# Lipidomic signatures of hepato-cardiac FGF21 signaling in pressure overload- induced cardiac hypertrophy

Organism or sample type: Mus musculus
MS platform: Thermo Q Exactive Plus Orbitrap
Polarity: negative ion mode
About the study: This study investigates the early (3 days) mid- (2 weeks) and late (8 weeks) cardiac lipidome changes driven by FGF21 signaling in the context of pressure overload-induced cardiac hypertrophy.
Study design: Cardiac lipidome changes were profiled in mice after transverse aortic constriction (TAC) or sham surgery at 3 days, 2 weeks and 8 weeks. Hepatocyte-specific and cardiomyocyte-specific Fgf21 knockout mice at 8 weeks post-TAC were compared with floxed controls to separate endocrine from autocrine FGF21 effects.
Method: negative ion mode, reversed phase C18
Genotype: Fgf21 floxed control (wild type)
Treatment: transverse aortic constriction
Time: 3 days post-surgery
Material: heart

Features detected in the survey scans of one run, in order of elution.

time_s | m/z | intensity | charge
74 | 791.185 | 1.2e5 | -
74 | 433.012 | 1.0e5 | -
74 | 401.006 | 9.8e4 | -
74 | 465.018 | 9.4e4 | -
74 | 959.612 | 9.4e4 | -
74 | 497.025 | 9.3e4 | -
74 | 257.005 | 8.3e4 | -
74 | 230.988 | 7.3e4 | -
74 | 190.993 | 7.0e4 | -
74 | 274.145 | 6.9e4 | -
74 | 353.005 | 6.9e4 | -
74 | 276.992 | 6.5e4 | -
74 | 344.999 | 6.2e4 | -
75 | 259.001 | 1.4e5 | -
75 | 283.001 | 1.2e5 | -
75 | 323.014 | 1.2e5 | -
75 | 405.017 | 1.1e5 | -
75 | 392.839 | 1.1e5 | -
75 | 557.321 | 9.7e4 | -
75 | 245.004 | 7.8e4 | -
75 | 315.008 | 7.4e4 | -
75 | 419.033 | 7.4e4 | -
75 | 533.043 | 7.1e4 | -
75 | 485.025 | 6.8e4 | -
75 | 450.359 | 6.6e4 | -
75 | 543.046 | 6.5e4 | -
75 | 321.220 | 2.1e5 | -
75 | 608.319 | 2.0e5 | 1
75 | 341.004 | 1.5e5 | -
75 | 355.020 | 1.4e5 | -
75 | 460.284 | 1.3e5 | -
75 | 269.212 | 1.0e5 | -
75 | 383.015 | 1.0e5 | -
75 | 337.030 | 1.0e5 | -
75 | 594.282 | 9.8e4 | -
75 | 509.024 | 9.4e4 | -
75 | 255.026 | 8.6e4 | -
75 | 540.741 | 7.8e4 | -
75 | 561.037 | 7.6e4 | -
75 | 657.056 | 7.2e4 | -
75 | 301.012 | 7.1e4 | -
75 | 267.006 | 7.0e4 | -
75 | 611.034 | 6.5e4 | -
75 | 401.043 | 6.4e4 | -
76 | 480.300 | 3.4e5 | 1
76 | 241.010 | 1.7e5 | -
76 | 643.254 | 1.7e5 | 1
76 | 415.022 | 9.5e4 | -
76 | 501.037 | 8.5e4 | -
76 | 387.027 | 8.4e4 | -
76 | 593.044 | 8.3e4 | -
76 | 308.998 | 7.8e4 | -
76 | 365.025 | 7.4e4 | -
76 | 539.922 | 7.0e4 | -
76 | 389.006 | 7.0e4 | -
76 | 381.020 | 6.6e4 | -
76 | 451.039 | 6.5e4 | -
77 | 444.333 | 2.9e5 | 1
77 | 530.303 | 2.5e5 | 1
77 | 206.988 | 1.3e5 | -
77 | 792.184 | 1.3e5 | 1
77 | 624.353 | 1.3e5 | -
77 | 209.004 | 1.2e5 | -
77 | 202.993 | 1.1e5 | -
77 | 643.041 | 1.0e5 | -
77 | 229.009 | 9.3e4 | -
77 | 367.020 | 8.1e4 | -
77 | 447.028 | 8.1e4 | -
77 | 336.993 | 7.7e4 | -
77 | 469.030 | 7.3e4 | -
77 | 539.918 | 7.0e4 | -
77 | 397.031 | 7.0e4 | -
77 | 495.029 | 6.8e4 | -
77 | 400.344 | 6.8e4 | -
77 | 463.023 | 6.7e4 | -
77 | 427.021 | 6.3e4 | -
78 | 255.233 | 3.5e5 | -
78 | 1061.680 | 2.1e5 | 1
78 | 264.161 | 1.6e5 | -
78 | 670.289 | 1.6e5 | 1
78 | 373.011 | 1.2e5 | -
78 | 230.988 | 9.9e4 | -
78 | 186.998 | 8.7e4 | -
78 | 437.024 | 8.3e4 | -
78 | 289.012 | 8.0e4 | -
78 | 435.028 | 7.5e4 | -
78 | 511.040 | 7.4e4 | -
78 | 403.022 | 6.7e4 | -
78 | 217.009 | 6.7e4 | -
78 | 195.006 | 6.3e4 | -
78 | 182.986 | 6.3e4 | -
78 | 947.612 | 9.9e4 | 1
78 | 164.996 | 8.4e4 | -
78 | 298.866 | 7.7e4 | -
78 | 223.019 | 7.6e4 | -
78 | 473.005 | 7.4e4 | -
79 | 506.325 | 1.7e5 | -
79 | 307.908 | 1.4e5 | -
79 | 273.017 | 1.1e5 | -
79 | 205.008 | 9.9e4 | -
79 | 715.276 | 9.3e4 | -
79 | 519.027 | 8.3e4 | -
79 | 506.316 | 8.1e4 | -
79 | 488.360 | 8.0e4 | -
79 | 358.996 | 7.3e4 | -
79 | 363.009 | 7.2e4 | -
79 | 220.984 | 7.1e4 | -
79 | 579.028 | 7.0e4 | -
79 | 421.012 | 6.9e4 | -
79 | 675.047 | 6.4e4 | -
80 | 343.853 | 1.5e5 | -
80 | 291.007 | 1.3e5 | -
80 | 188.092 | 1.2e5 | -
80 | 176.997 | 1.2e5 | -
80 | 351.009 | 1.1e5 | -
80 | 180.988 | 8.4e4 | -
80 | 235.000 | 7.9e4 | -
80 | 171.006 | 7.1e4 | -
80 | 349.013 | 6.9e4 | -
80 | 266.990 | 6.4e4 | -
80 | 271.001 | 6.4e4 | -
80 | 341.858 | 3.1e5 | -
80 | 426.360 | 1.0e5 | -
80 | 327.255 | 9.7e4 | -
80 | 369.000 | 9.3e4 | -
80 | 424.344 | 8.5e4 | -
80 | 295.228 | 8.2e4 | -
80 | 248.999 | 6.9e4 | -
80 | 495.009 | 6.3e4 | -
81 | 319.003 | 9.3e4 | -
81 | 423.008 | 9.0e4 | -
81 | 197.002 | 8.8e4 | -
81 | 256.955 | 8.0e4 | -
81 | 212.997 | 8.0e4 | -
81 | 569.355 | 7.4e4 | -
81 | 332.827 | 1.5e5 | -
81 | 314.861 | 1.1e5 | -
81 | 301.956 | 7.4e4 | -
82 | 288.904 | 6.3e4 | -
82 | 381.196 | 6.2e4 | -
82 | 390.269 | 1.6e5 | 1
83 | 584.358 | 2.2e5 | 1
83 | 592.363 | 2.0e5 | 1
84 | 229.861 | 1.3e5 | -
85 | 287.904 | 2.1e5 | -
85 | 450.360 | 1.4e5 | -
85 | 525.340 | 1.4e5 | -
86 | 684.410 | 7.4e4 | 1
86 | 283.782 | 6.5e4 | -
90 | 200.851 | 1.7e5 | -
90 | 277.875 | 7.6e4 | -
90 | 212.997 | 6.6e4 | -
91 | 242.906 | 8.0e4 | -
91 | 527.355 | 1.2e5 | -
91 | 199.864 | 1.0e5 | -
92 | 256.906 | 2.4e5 | -
92 | 260.899 | 1.2e5 | -
94 | 466.294 | 1.2e5 | 1
94 | 552.368 | 1.1e5 | 1
95 | 234.820 | 6.8e4 | -
98 | 197.856 | 9.3e4 | -
98 | 202.862 | 8.4e4 | -
98 | 300.785 | 8.1e4 | -
99 | 219.832 | 1.1e5 | -
99 | 401.143 | 6.7e4 | -
99 | 299.777 | 6.3e4 | -
99 | 417.876 | 8.0e4 | -
101 | 456.833 | 6.7e4 | -
101 | 259.904 | 6.3e4 | -
102 | 161.912 | 1.1e5 | -
104 | 401.881 | 2.1e5 | -
104 | 297.244 | 8.0e4 | -
104 | 215.845 | 3.2e5 | -
104 | 216.846 | 8.1e4 | -
105 | 212.997 | 6.2e4 | -
106 | 559.338 | 6.7e4 | -
106 | 240.871 | 6.3e4 | -
107 | 226.994 | 1.5e5 | -
107 | 392.838 | 1.2e5 | -
107 | 487.021 | 8.9e4 | -
107 | 561.037 | 8.1e4 | -
107 | 429.037 | 7.5e4 | -
107 | 623.035 | 6.7e4 | -
107 | 381.020 | 6.3e4 | -
107 | 481.013 | 6.3e4 | -
107 | 508.331 | 2.4e5 | 1
107 | 1093.733 | 1.9e5 | 1
107 | 152.996 | 1.3e5 | -
107 | 585.352 | 9.8e4 | -
107 | 180.988 | 9.4e4 | -
107 | 229.009 | 9.0e4 | -
107 | 401.006 | 8.0e4 | -
107 | 395.015 | 7.4e4 | -
107 | 391.841 | 6.5e4 | -
108 | 558.334 | 1.7e5 | -
108 | 636.350 | 1.6e5 | -
108 | 209.004 | 1.2e5 | -
108 | 257.005 | 8.5e4 | -
108 | 305.023 | 8.3e4 | -
108 | 349.013 | 7.5e4 | -
108 | 267.006 | 7.2e4 | -
108 | 281.006 | 7.1e4 | -
108 | 477.038 | 6.9e4 | -
108 | 173.002 | 6.7e4 | -
108 | 256.986 | 6.7e4 | -
108 | 569.024 | 6.6e4 | -
108 | 565.049 | 6.2e4 | -
108 | 682.340 | 3.3e5 | 1
108 | 820.215 | 1.6e5 | 1
108 | 819.217 | 1.5e5 | -
108 | 340.860 | 1.0e5 | -
108 | 314.861 | 1.0e5 | -
108 | 194.988 | 9.4e4 | -
108 | 245.004 | 9.3e4 | -
108 | 671.286 | 8.7e4 | -
108 | 230.988 | 8.4e4 | -
108 | 579.028 | 8.3e4 | -
108 | 367.004 | 7.6e4 | -
108 | 183.006 | 7.1e4 | -
108 | 255.006 | 6.7e4 | -
108 | 503.016 | 6.5e4 | -
108 | 185.002 | 6.3e4 | -
109 | 472.365 | 1.9e5 | 1
109 | 291.008 | 1.2e5 | -
109 | 1194.650 | 8.1e4 | -
109 | 622.313 | 7.7e4 | -
109 | 369.000 | 7.7e4 | -
109 | 572.374 | 6.9e4 | -
109 | 223.019 | 6.7e4 | -
109 | 377.025 | 6.7e4 | -
109 | 475.022 | 6.5e4 | -
109 | 261.016 | 6.5e4 | -
109 | 303.008 | 6.4e4 | -
110 | 283.265 | 1.4e5 | -
110 | 698.321 | 1.2e5 | -
110 | 300.992 | 9.3e4 | -
110 | 212.997 | 8.9e4 | -
110 | 469.030 | 8.2e4 | -
110 | 321.018 | 8.0e4 | -
110 | 320.998 | 7.7e4 | -
110 | 453.019 | 7.5e4 | -
110 | 497.025 | 6.5e4 | -
110 | 563.034 | 6.4e4 | -
110 | 192.988 | 8.5e4 | -
110 | 399.010 | 7.2e4 | -
110 | 171.006 | 6.7e4 | -
111 | 230.988 | 8.2e4 | -
111 | 508.332 | 1.3e5 | -
111 | 301.956 | 8.9e4 | -
111 | 197.002 | 8.3e4 | -
111 | 309.281 | 6.8e4 | -
112 | 498.381 | 9.4e4 | -
113 | 594.379 | 3.4e5 | 1
113 | 1003.675 | 8.7e4 | 1
114 | 456.162 | 2.9e5 | 1
114 | 570.139 | 1.2e5 | -
114 | 415.022 | 8.4e4 | -
114 | 358.848 | 7.4e4 | -
114 | 629.239 | 6.4e4 | -
115 | 219.832 | 1.0e5 | -
115 | 564.332 | 8.6e4 | -
115 | 197.856 | 8.0e4 | -
115 | 277.875 | 6.2e4 | -
115 | 327.234 | 3.2e5 | 1
115 | 401.881 | 1.9e5 | 1
115 | 456.833 | 8.6e4 | -
115 | 583.257 | 8.1e4 | 1
116 | 200.851 | 1.6e5 | -
116 | 472.156 | 8.9e4 | -
117 | 327.128 | 7.1e4 | -
119 | 323.014 | 1.2e5 | -
119 | 405.017 | 8.6e4 | -
119 | 465.018 | 8.1e4 | -
119 | 447.028 | 8.0e4 | -
119 | 162.998 | 7.7e4 | -
119 | 455.014 | 6.7e4 | -
119 | 289.012 | 6.6e4 | -
119 | 212.997 | 8.7e4 | -
119 | 255.026 | 7.4e4 | -
119 | 433.012 | 7.4e4 | -
119 | 511.040 | 6.7e4 | -
120 | 273.017 | 1.1e5 | -
120 | 245.004 | 8.2e4 | -
120 | 333.019 | 7.5e4 | -
120 | 503.155 | 7.5e4 | -
120 | 332.999 | 6.5e4 | -
120 | 427.021 | 6.3e4 | -
121 | 667.533 | 2.6e5 | 1
121 | 412.193 | 1.0e5 | -
121 | 666.538 | 7.1e4 | -
121 | 397.031 | 6.8e4 | -
121 | 423.008 | 6.5e4 | -
121 | 515.015 | 6.4e4 | -
121 | 156.980 | 2.8e5 | -
121 | 529.121 | 9.4e4 | -
121 | 419.033 | 8.5e4 | -
121 | 724.460 | 7.0e4 | -
121 | 551.034 | 6.9e4 | -
122 | 451.039 | 6.6e4 | -
123 | 486.193 | 2.9e5 | 1
123 | 159.978 | 2.1e5 | -
123 | 341.004 | 1.0e5 | -
123 | 337.030 | 8.7e4 | -
123 | 230.988 | 7.7e4 | -
123 | 365.025 | 7.3e4 | -
123 | 154.991 | 6.5e4 | -
123 | 429.196 | 2.6e5 | -
123 | 160.973 | 1.9e5 | -
123 | 355.020 | 1.2e5 | -
123 | 529.031 | 9.0e4 | -
123 | 387.027 | 8.3e4 | -
123 | 369.036 | 7.6e4 | -
123 | 323.885 | 7.3e4 | -
123 | 479.034 | 6.6e4 | -
124 | 247.000 | 1.2e5 | -
124 | 351.009 | 9.8e4 | -
124 | 212.997 | 8.4e4 | -
124 | 473.283 | 6.3e4 | -
125 | 383.016 | 8.7e4 | -
125 | 501.037 | 6.9e4 | -
125 | 241.010 | 1.5e5 | -
125 | 259.001 | 1.3e5 | -
125 | 373.011 | 9.7e4 | -
125 | 186.998 | 8.3e4 | -
125 | 308.998 | 7.4e4 | -
126 | 303.234 | 1.1e5 | -
126 | 437.023 | 8.3e4 | -
126 | 545.026 | 7.3e4 | -
126 | 432.162 | 9.8e4 | -
126 | 483.009 | 6.6e4 | -
130 | 215.845 | 2.0e5 | -
130 | 429.175 | 1.1e5 | -
131 | 197.856 | 7.9e4 | -
131 | 554.384 | 1.2e5 | 1
132 | 401.881 | 1.4e5 | -
134 | 287.904 | 1.3e5 | -
134 | 408.162 | 1.3e5 | -
137 | 158.977 | 8.3e4 | -
138 | 494.326 | 7.5e4 | -
139 | 198.874 | 6.9e4 | -
139 | 466.331 | 6.5e4 | -
140 | 229.861 | 7.3e4 | -
158 | 417.876 | 8.1e4 | -
159 | 173.925 | 1.1e5 | -
159 | 219.832 | 9.1e4 | -
160 | 200.851 | 1.7e5 | -
160 | 300.785 | 9.7e4 | -
164 | 234.820 | 9.4e4 | -
167 | 441.204 | 2.0e5 | 1
171 | 212.997 | 6.2e4 | -
173 | 498.139 | 1.0e5 | -
173 | 400.156 | 7.7e4 | -
174 | 384.162 | 2.9e5 | -
175 | 212.997 | 8.6e4 | -
176 | 487.021 | 7.1e4 | -
176 | 245.004 | 6.5e4 | -
176 | 387.027 | 8.4e4 | -
176 | 305.023 | 8.4e4 | -
176 | 447.028 | 8.0e4 | -
176 | 230.988 | 7.6e4 | -
176 | 419.033 | 7.6e4 | -
176 | 369.000 | 7.5e4 | -
176 | 465.018 | 7.4e4 | -
176 | 197.002 | 7.3e4 | -
176 | 469.030 | 7.2e4 | -
176 | 365.025 | 7.0e4 | -
176 | 379.021 | 6.5e4 | -
176 | 547.022 | 6.4e4 | -
176 | 583.040 | 6.3e4 | -
176 | 204.989 | 6.3e4 | -
176 | 463.023 | 6.3e4 | -
177 | 333.019 | 8.3e4 | -
177 | 397.011 | 7.3e4 | -
178 | 212.997 | 9.2e4 | -
178 | 405.017 | 9.1e4 | -
178 | 479.034 | 8.6e4 | -
178 | 433.012 | 7.4e4 | -
178 | 579.028 | 7.4e4 | -
178 | 308.998 | 6.8e4 | -
179 | 446.332 | 1.2e5 | -
179 | 479.321 | 7.0e4 | -
179 | 566.712 | 6.7e4 | -
179 | 905.015 | 6.2e4 | -
179 | 780.522 | 2.8e5 | 1
179 | 339.201 | 2.7e5 | 1
179 | 841.490 | 1.7e5 | 1
179 | 297.153 | 1.7e5 | -
179 | 340.860 | 1.6e5 | -
179 | 314.861 | 1.5e5 | -
179 | 840.491 | 1.4e5 | -
179 | 837.492 | 1.3e5 | -
179 | 440.224 | 1.3e5 | -
179 | 313.863 | 9.4e4 | -
179 | 473.283 | 8.7e4 | -
179 | 757.085 | 8.6e4 | -
179 | 530.188 | 8.4e4 | -
179 | 529.031 | 8.3e4 | -
179 | 528.187 | 8.0e4 | -
179 | 525.188 | 7.8e4 | -
179 | 906.014 | 7.5e4 | -
